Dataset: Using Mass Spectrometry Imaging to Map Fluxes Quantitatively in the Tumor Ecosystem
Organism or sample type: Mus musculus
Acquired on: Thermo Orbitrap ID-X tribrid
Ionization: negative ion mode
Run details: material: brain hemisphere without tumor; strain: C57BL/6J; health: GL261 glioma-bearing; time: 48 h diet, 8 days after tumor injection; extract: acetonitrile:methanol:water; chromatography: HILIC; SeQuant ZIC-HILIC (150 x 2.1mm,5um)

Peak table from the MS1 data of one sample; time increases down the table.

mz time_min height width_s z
138.019 1.80 2.0e3 18 -
241.996 1.80 1.7e3 13 -
87.009 1.83 3.0e4 6 -
117.056 1.83 1.2e4 7 -
143.035 1.83 1.1e4 5 -
127.004 1.83 1.0e4 5 -
175.025 1.83 7.8e3 9 -
123.902 1.83 7.8e3 13 -
114.936 1.83 7.5e3 20 -
161.082 1.83 6.6e3 9 -
125.024 1.83 5.3e3 9 -
145.050 1.83 5.0e3 9 -
125.900 1.83 3.7e3 19 -
116.934 1.83 3.6e3 13 -
157.050 1.83 3.6e3 11 -
189.077 1.83 3.5e3 13 -
178.051 1.83 3.5e3 26 -
161.045 1.83 3.0e3 9 -
175.061 1.83 2.7e3 9 -
79.957 1.83 2.2e3 18 -
215.092 1.83 1.7e3 6 -
483.760 1.86 3.6e4 7 -
236.005 1.86 3.1e4 7 -
205.035 1.86 2.9e4 5 -
99.009 1.86 2.7e4 5 -
131.035 1.86 2.3e4 7 -
157.014 1.86 1.7e4 5 -
134.047 1.86 1.7e4 11 -
468.239 1.86 1.6e4 7 -
164.002 1.86 1.4e4 7 -
469.745 1.86 1.4e4 7 -
101.943 1.86 1.3e4 9 -
129.018 1.86 1.3e4 7 -
173.496 1.86 1.2e4 9 -
101.999 1.86 1.2e4 7 -
139.003 1.86 1.1e4 7 -
221.030 1.86 1.1e4 9 -
141.019 1.86 1.1e4 7 -
159.030 1.86 1.0e4 5 -
130.023 1.86 8.8e3 9 -
137.035 1.86 8.6e3 9 -
125.035 1.86 8.4e3 7 -
133.087 1.86 7.9e3 5 -
187.097 1.86 7.4e3 5 -
133.050 1.86 6.7e3 9 -
72.993 1.86 6.7e3 7 -
113.036 1.86 6.5e3 11 -
115.039 1.86 6.4e3 7 -
102.055 1.86 5.5e3 9 -
113.024 1.86 5.4e3 9 -
98.025 1.86 4.9e3 17 -
173.082 1.86 4.9e3 7 -
143.071 1.86 3.7e3 9 -
177.040 1.86 3.3e3 7 -
157.087 1.86 3.2e3 7 -
97.029 1.86 3.2e3 15 -
187.061 1.86 3.0e3 5 -
185.045 1.86 2.8e3 7 -
175.097 1.86 2.7e3 13 -
201.113 1.86 1.9e3 9 -
149.046 1.86 1.8e3 11 -
193.061 1.89 2.6e4 7 -
190.051 1.89 2.1e4 7 -
168.024 1.89 1.4e4 7 -
163.025 1.89 1.1e4 5 -
166.018 1.89 9.2e3 7 -
79.030 1.89 7.7e3 9 -
161.009 1.89 6.9e3 11 -
101.942 1.89 5.6e3 9 -
101.998 1.89 5.3e3 9 -
78.959 1.89 5.3e3 24 -
130.051 1.89 3.9e3 11 -
140.986 1.89 3.7e3 11 -
92.026 1.89 3.3e3 28 -
92.022 1.89 3.1e3 27 -
406.272 1.89 2.3e3 5 -
135.030 1.89 2.1e3 17 -
191.055 1.92 1.8e4 5 -
88.040 1.92 1.2e4 7 -
117.019 1.92 1.1e4 11 -
189.004 1.92 7.0e3 11 -
146.082 1.92 4.2e3 9 -
134.894 1.92 2.6e3 7 -
126.905 1.95 2.7e4 39 -
192.059 1.95 2.3e4 5 -
281.099 1.95 1.7e4 9 -
105.047 1.95 7.1e3 9 -
167.021 1.95 6.3e3 9 -
722.355 1.95 3.9e3 29 1
309.113 1.95 3.6e3 9 -
106.050 1.95 2.9e3 11 -
736.693 1.95 2.3e3 14 -
471.765 1.95 2.0e3 9 -
137.061 1.95 1.9e3 11 -
107.053 1.98 8.7e3 11 -
708.351 1.98 3.7e3 9 -
186.045 1.98 3.0e3 7 -
319.131 1.98 2.4e3 11 -
322.078 1.98 2.2e3 7 -
88.041 2.01 2.5e4 11 -
722.681 2.01 2.1e3 13 -
118.031 2.01 2.0e3 9 -
273.986 2.04 5.5e3 7 -
774.548 2.04 2.5e3 14 -
173.494 2.07 1.2e4 16 -
92.041 2.07 6.0e3 22 -
766.541 2.07 3.1e3 20 -
91.980 2.07 2.3e3 16 -
92.088 2.07 2.1e3 22 -
92.037 2.10 8.4e3 13 -
75.962 2.10 7.8e3 20 -
92.040 2.10 7.2e3 16 -
92.012 2.10 6.7e3 9 -
186.045 2.10 6.0e3 7 -
92.055 2.10 5.8e3 20 -
196.008 2.10 3.2e3 14 -
89.028 2.10 3.0e3 16 -
258.921 2.10 2.5e3 16 -
189.049 2.13 2.9e4 14 -
188.045 2.13 2.3e4 14 -
187.042 2.13 2.2e4 20 -
181.050 2.13 2.0e4 9 -
111.020 2.13 1.7e4 5 -
191.062 2.13 1.5e4 16 -
273.986 2.13 1.3e4 16 -
92.027 2.13 7.2e3 13 -
188.052 2.13 6.5e3 13 -
224.022 2.13 5.6e3 22 -
92.043 2.13 3.9e3 14 -
195.066 2.13 3.1e3 14 -
74.991 2.13 3.0e3 33 -
91.770 2.13 2.5e3 20 -
351.964 2.13 2.4e3 13 -
89.030 2.13 2.4e3 25 -
274.986 2.13 2.3e3 14 -
92.049 2.13 2.3e3 22 -
226.029 2.13 2.2e3 24 -
92.040 2.16 9.5e3 11 -
114.030 2.16 9.1e3 9 -
94.038 2.16 9.0e3 11 -
92.029 2.16 8.8e3 13 -
112.985 2.16 8.6e3 9 -
92.039 2.16 7.1e3 18 -
113.027 2.16 5.6e3 9 -
270.976 2.16 5.4e3 14 -
92.056 2.16 4.9e3 16 -
93.041 2.16 4.9e3 16 -
187.049 2.16 4.7e3 20 -
112.023 2.16 4.3e3 9 -
89.019 2.16 3.3e3 14 -
89.030 2.16 3.1e3 24 -
92.054 2.16 3.1e3 11 -
92.015 2.16 2.9e3 11 -
92.044 2.16 2.9e3 13 -
291.996 2.16 2.7e3 13 -
272.983 2.16 2.5e3 11 -
92.051 2.16 2.1e3 20 -
92.007 2.16 1.9e3 14 -
92.067 2.16 1.8e3 23 -
134.047 2.19 2.2e4 11 -
92.030 2.19 9.0e3 14 -
92.038 2.19 8.9e3 14 -
93.039 2.19 8.7e3 16 -
74.024 2.19 6.2e3 13 -
154.947 2.19 5.7e3 13 -
93.035 2.19 5.6e3 7 -
115.033 2.19 5.3e3 9 -
92.028 2.19 5.1e3 22 -
272.990 2.19 3.3e3 16 -
325.185 2.19 2.7e3 26 -
92.046 2.19 1.9e3 26 -
482.759 2.22 3.3e3 9 2
166.054 2.25 2.2e4 7 -
135.045 2.25 1.2e4 13 -
152.002 2.25 1.0e4 7 -
112.051 2.25 8.3e3 13 -
85.030 2.25 6.7e3 9 -
163.040 2.25 4.4e3 13 -
119.050 2.25 3.4e3 7 -
225.026 2.25 2.3e3 16 -
160.061 2.25 1.9e3 16 -
130.931 2.28 6.7e3 9 -
79.957 2.28 3.0e3 18 -
372.971 2.28 2.4e3 11 -
135.050 2.31 7.9e3 7 -
175.025 2.31 7.7e3 11 -
227.032 2.31 7.6e3 13 -
336.899 2.31 6.2e3 15 1
258.921 2.31 5.7e3 15 -
119.035 2.31 5.6e3 13 -
235.954 2.31 3.9e3 22 -
272.884 2.31 2.9e3 17 -
129.019 2.34 2.9e4 9 -
116.928 2.34 2.6e4 9 -
172.958 2.34 1.5e4 11 -
154.947 2.34 1.4e4 36 -
171.024 2.34 1.1e4 10 -
136.054 2.34 7.7e3 9 -
276.932 2.34 2.2e3 13 -
131.035 2.34 2.2e3 9 -
195.906 2.34 2.1e3 15 -
396.866 2.34 1.9e3 15 -
170.997 2.34 1.9e3 8 -
83.025 2.38 1.1e4 10 -
106.981 2.38 6.2e3 8 -
88.041 2.38 5.3e3 11 -
114.936 2.38 3.1e3 24 -
169.017 2.38 2.4e3 8 -
166.054 2.41 3.5e4 20 -
79.957 2.41 1.9e4 8 -
96.977 2.41 1.7e4 26 -
91.021 2.41 1.3e4 6 -
92.026 2.41 6.6e3 10 -
107.036 2.41 6.3e3 10 -
187.025 2.41 5.9e3 17 1
325.967 2.41 4.3e3 13 -
96.985 2.41 3.4e3 11 -
171.030 2.41 3.0e3 11 -
117.929 2.41 3.0e3 17 -
93.019 2.41 3.0e3 19 -
96.970 2.41 2.7e3 35 -
155.001 2.41 2.1e3 8 -
474.844 2.41 1.9e3 17 -
100.986 2.41 1.8e3 36 -
335.902 2.41 1.7e3 13 -
173.957 2.41 1.7e3 15 -
99.009 2.44 8.7e3 15 -
138.060 2.44 5.8e3 8 -
173.984 2.44 2.9e3 9 -
130.087 2.44 2.5e3 11 -
482.757 2.44 2.5e3 25 -
403.944 2.44 2.4e3 8 -
288.071 2.44 2.2e3 6 -
173.082 2.44 2.1e3 24 -
129.092 2.44 2.0e3 73 -
107.036 2.47 1.7e4 9 -
135.044 2.47 8.9e3 7 -
111.009 2.47 7.0e3 17 -
106.981 2.50 2.1e4 13 -
77.970 2.50 1.0e4 17 -
78.967 2.50 5.7e3 19 -
152.999 2.50 2.3e3 13 -
135.044 2.53 3.2e4 7 -
112.052 2.53 1.7e4 24 -
119.035 2.53 9.1e3 14 -
134.035 2.53 3.4e3 26 -
181.051 2.53 3.1e3 9 -
199.170 2.53 2.3e3 35 -
162.982 2.53 1.7e3 40 -
126.905 2.56 2.1e4 22 -
83.025 2.56 1.3e4 14 -
80.965 2.56 4.8e3 38 -
722.681 2.56 4.1e3 7 -
404.034 2.56 3.9e3 18 -
93.019 2.56 3.8e3 9 -
708.686 2.56 3.6e3 28 -
79.030 2.56 3.2e3 29 -
163.025 2.56 1.8e3 24 -
540.207 2.59 1.9e4 14 1
137.055 2.59 1.8e4 7 -
85.030 2.59 1.2e4 22 -
544.221 2.59 9.6e3 16 1
78.959 2.59 7.2e3 24 -
359.124 2.59 6.9e3 25 -
448.042 2.59 5.8e3 21 1
546.192 2.59 5.6e3 14 1
316.108 2.59 5.4e3 5 -
161.045 2.59 5.0e3 33 -
293.089 2.59 4.2e3 21 -
96.985 2.59 3.9e3 11 -
98.025 2.59 3.9e3 26 -
477.179 2.59 3.8e3 18 -
141.019 2.59 3.2e3 14 -
542.178 2.59 2.7e3 11 -
148.040 2.59 2.5e3 25 -
95.025 2.59 2.3e3 24 -
320.122 2.59 2.2e3 16 -
526.015 2.59 1.9e3 14 -
117.020 2.59 1.9e3 16 -
541.215 2.62 1.6e4 12 1
534.187 2.62 1.3e4 12 -
173.494 2.62 1.0e4 14 -
71.014 2.62 5.8e3 24 -
293.177 2.62 4.4e3 12 -
179.059 2.62 3.9e3 20 -
159.030 2.62 3.7e3 16 -
466.124 2.62 3.6e3 11 -
302.067 2.62 3.4e3 14 -
134.055 2.62 3.2e3 12 -
134.085 2.62 3.1e3 12 -
134.009 2.62 2.8e3 11 -
94.032 2.62 2.4e3 20 -
134.895 2.62 2.3e3 27 -
134.053 2.62 2.2e3 21 -
560.179 2.62 1.9e3 12 -
255.032 2.62 1.8e3 11 -
533.182 2.65 2.2e4 18 -
538.199 2.65 2.2e4 16 -
543.222 2.65 1.6e4 14 1
536.199 2.65 1.3e4 14 -
539.203 2.65 1.3e4 14 -
537.196 2.65 1.1e4 14 -
329.085 2.65 1.0e4 16 1
329.086 2.65 8.0e3 14 1
331.127 2.65 7.8e3 16 1
134.036 2.65 5.1e3 16 -
123.902 2.65 4.7e3 29 -
359.126 2.65 4.4e3 16 -
134.054 2.65 4.2e3 12 -
74.991 2.65 3.9e3 20 -
274.117 2.65 3.3e3 16 -
116.035 2.65 2.9e3 18 -
134.057 2.65 2.7e3 12 -
540.178 2.65 2.1e3 11 -
307.083 2.65 1.9e3 16 -
708.676 2.65 1.8e3 14 -
794.560 2.65 1.7e3 48 -
271.106 2.68 3.3e4 12 1
540.213 2.68 2.3e4 12 -
326.111 2.68 1.8e4 14 1
317.112 2.68 1.8e4 14 1
537.202 2.68 1.6e4 14 -
128.035 2.68 1.4e4 22 -
536.193 2.68 1.3e4 12 -
542.219 2.68 1.3e4 14 1
99.009 2.68 1.3e4 16 -
104.043 2.68 1.1e4 35 -
75.009 2.68 1.0e4 14 -
267.093 2.68 9.6e3 14 -
331.128 2.68 8.8e3 12 1
545.229 2.68 8.7e3 12 1
133.051 2.68 8.4e3 12 -
78.967 2.68 8.0e3 12 -
288.072 2.68 7.8e3 23 1
541.175 2.68 7.7e3 12 -
199.025 2.68 7.0e3 16 -
269.100 2.68 6.8e3 12 -
448.039 2.68 5.9e3 12 -
334.102 2.68 5.9e3 12 -
87.009 2.68 5.8e3 22 -
318.115 2.68 5.2e3 16 -
546.186 2.68 4.2e3 14 -
121.041 2.68 3.9e3 24 -
482.256 2.68 3.6e3 18 -
555.170 2.68 3.6e3 16 1
110.046 2.68 3.6e3 12 -
548.197 2.68 3.1e3 18 -
130.042 2.68 2.8e3 11 -
293.088 2.68 2.8e3 23 -
151.040 2.68 2.7e3 12 -
560.187 2.68 2.5e3 18 1
330.124 2.68 2.4e3 18 -
178.051 2.68 2.3e3 48 -
642.179 2.68 2.3e3 9 -
116.072 2.68 2.3e3 25 -
551.209 2.68 2.0e3 12 -
126.905 2.71 2.2e4 20 -
157.123 2.71 1.0e4 51 -
173.496 2.71 9.8e3 18 -
175.025 2.71 9.2e3 12 -
111.009 2.71 8.9e3 12 -
131.045 2.71 6.9e3 9 -
270.103 2.71 6.7e3 12 -
99.926 2.71 6.1e3 24 -
121.029 2.71 5.6e3 33 -
161.009 2.71 5.2e3 11 -
316.109 2.71 4.8e3 9 -
315.105 2.71 4.3e3 16 -
130.087 2.71 3.2e3 16 -
344.034 2.71 3.1e3 11 -
302.065 2.71 3.1e3 16 -
129.056 2.71 2.8e3 33 -
453.057 2.71 2.5e3 20 -
409.051 2.71 2.2e3 23 -
158.020 2.71 2.1e3 11 -
160.026 2.71 2.0e3 7 -
102.020 2.71 1.9e3 21 -
134.061 2.71 1.8e3 12 -
133.052 2.74 9.9e3 7 -
132.049 2.74 9.5e3 7 -
404.035 2.74 3.9e3 11 -
143.107 2.74 3.4e3 13 -
455.321 2.74 2.9e3 7 -
732.034 2.74 2.5e3 7 -
400.148 2.74 2.3e3 14 -
112.051 2.77 3.6e4 7 1
79.957 2.77 1.4e4 7 -
78.959 2.77 4.7e3 11 -
88.040 2.77 3.9e3 9 -
159.023 2.77 3.6e3 7 -
129.038 2.77 3.5e3 9 -
87.003 2.77 2.3e3 16 -
526.021 2.77 2.3e3 16 -
95.980 2.80 2.9e4 35 -
166.054 2.80 2.8e4 11 -
190.052 2.80 1.8e4 7 -
191.055 2.80 6.5e3 13 -
192.059 2.80 6.4e3 11 -
192.066 2.80 5.2e3 9 -
145.014 2.80 4.2e3 25 -
